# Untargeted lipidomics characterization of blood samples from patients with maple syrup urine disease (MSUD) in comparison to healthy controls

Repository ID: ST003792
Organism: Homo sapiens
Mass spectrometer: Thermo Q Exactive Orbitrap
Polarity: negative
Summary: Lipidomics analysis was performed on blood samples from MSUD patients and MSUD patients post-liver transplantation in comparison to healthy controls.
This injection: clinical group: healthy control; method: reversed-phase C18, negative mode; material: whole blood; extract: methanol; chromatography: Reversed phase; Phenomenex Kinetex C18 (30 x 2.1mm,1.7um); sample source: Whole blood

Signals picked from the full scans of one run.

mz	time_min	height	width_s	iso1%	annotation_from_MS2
1369.856	3.34	3.1e6	5	86
854.627	3.34	2.8e6	5	46
730.539	3.34	2.2e6	5	-	PE 35:1, C40H78NO8P [M-H]-
1335.850	3.34	1.9e6	6	88
896.636	3.34	1.1e6	6	50
858.622	3.34	6.0e5	5	-
800.558	3.34	5.4e5	5	62
674.511	3.34	5.0e5	4	-
750.544	3.36	1.0e8	5	48
776.559	3.36	2.9e7	6	48
846.623	3.36	2.5e7	4	51
595.542	3.36	2.5e7	4	-
843.660	3.36	1.4e7	6	52
726.544	3.36	1.3e7	4	43
830.627	3.36	1.1e6	8	-	C44H86NO7P [M+CH3COO]-
880.644	3.36	6.0e5	6	-
1478.101	3.36	5.1e5	9	78
869.675	3.38	3.0e7	5	57
744.555	3.38	3.0e7	4	46
794.570	3.38	4.7e6	5	55
675.520	3.38	4.6e6	4	42
764.559	3.38	2.5e6	5	50	C44H80NO7P [M-H]-
802.575	3.38	1.5e6	5	54
767.607	3.38	1.1e6	6	-
1192.793	3.38	1.1e6	5	-
1383.871	3.38	7.8e5	5	-
906.659	3.38	3.7e5	5	55
857.675	3.40	1.0e7	5	54
831.661	3.40	4.1e6	4	50
625.560	3.40	2.4e6	4	-
806.629	3.40	1.9e6	4	48
1048.758	3.40	1.8e6	5	67
714.544	3.40	1.2e6	4	-	C40H78NO7P [M-H]-
771.574	3.40	1.2e6	8	-
601.516	3.40	5.4e5	4	-
883.695	3.40	4.9e5	4	-
610.541	3.40	4.9e5	5	37
890.702	3.40	4.6e5	5	-
593.372	3.40	4.3e5	18	38
887.686	3.40	3.1e5	9	-
778.575	3.42	6.1e7	5	50	C45H81NO7P-
728.560	3.42	2.5e7	4	47
1397.887	3.42	1.0e7	4	82
651.521	3.42	5.5e6	4	44
1337.866	3.42	2.6e6	4	82
1030.740	3.42	1.8e6	4	-
1423.903	3.42	6.1e5	5	-
882.659	3.42	5.0e5	6	-
871.691	3.44	1.1e8	5	55
845.675	3.44	3.7e7	5	53
677.536	3.44	1.2e7	4	43
769.623	3.44	4.7e6	4	50
804.591	3.44	4.2e6	4	56
702.604	3.44	2.6e6	4	-
754.572	3.44	2.4e6	8	48	C43H82NO7P [M-H]-
797.652	3.44	2.0e6	5	54
627.576	3.44	8.8e5	5	-
953.694	3.44	6.2e5	6	56
743.608	3.44	5.7e5	8	-
1026.771	3.44	5.6e5	4	-
908.675	3.44	5.4e5	5	-
663.521	3.44	4.1e5	5	-
1411.904	3.44	3.1e5	6	-
623.573	3.46	2.2e7	5	-
897.707	3.46	3.6e6	5	66
868.689	3.46	1.4e6	4	-
842.673	3.46	1.3e6	5	-
1194.809	3.46	1.0e6	4	71
609.558	3.46	9.6e5	4	-
547.422	3.46	6.8e5	22	40
934.691	3.46	5.6e5	5	-
772.586	3.46	5.0e5	4	34
638.573	3.46	3.9e5	5	-
798.601	3.46	2.5e5	4	-
859.691	3.48	1.9e7	5	52
885.707	3.48	2.8e6	5	56
654.539	3.48	2.7e6	4	-
806.603	3.48	2.0e6	9	47	C47H86NO7P [M-H]-
1425.919	3.48	1.3e6	5	77
1032.756	3.48	1.0e6	5	67
703.549	3.48	7.5e5	11	60
785.656	3.48	4.2e5	4	-
891.714	3.48	4.1e5	11	-
835.645	3.48	3.3e5	9	81
665.537	3.48	2.9e5	5	-
941.693	3.48	2.8e5	8	-
704.620	3.50	5.9e7	4	49
678.604	3.50	1.0e7	5	44
644.598	3.50	6.0e6	4	41
690.604	3.50	3.8e6	5	48
707.594	3.50	3.5e6	4	-
680.554	3.50	3.2e6	5	-
681.576	3.50	2.0e6	7	-
756.591	3.50	1.7e6	5	50
734.631	3.50	1.6e6	4	55
782.603	3.50	1.1e6	8	50	C45H86NO7P [M-H]-
618.582	3.50	1.1e6	5	-
664.589	3.50	5.9e5	4	-
856.689	3.50	4.0e5	5	-
1014.791	3.50	3.9e5	5	-
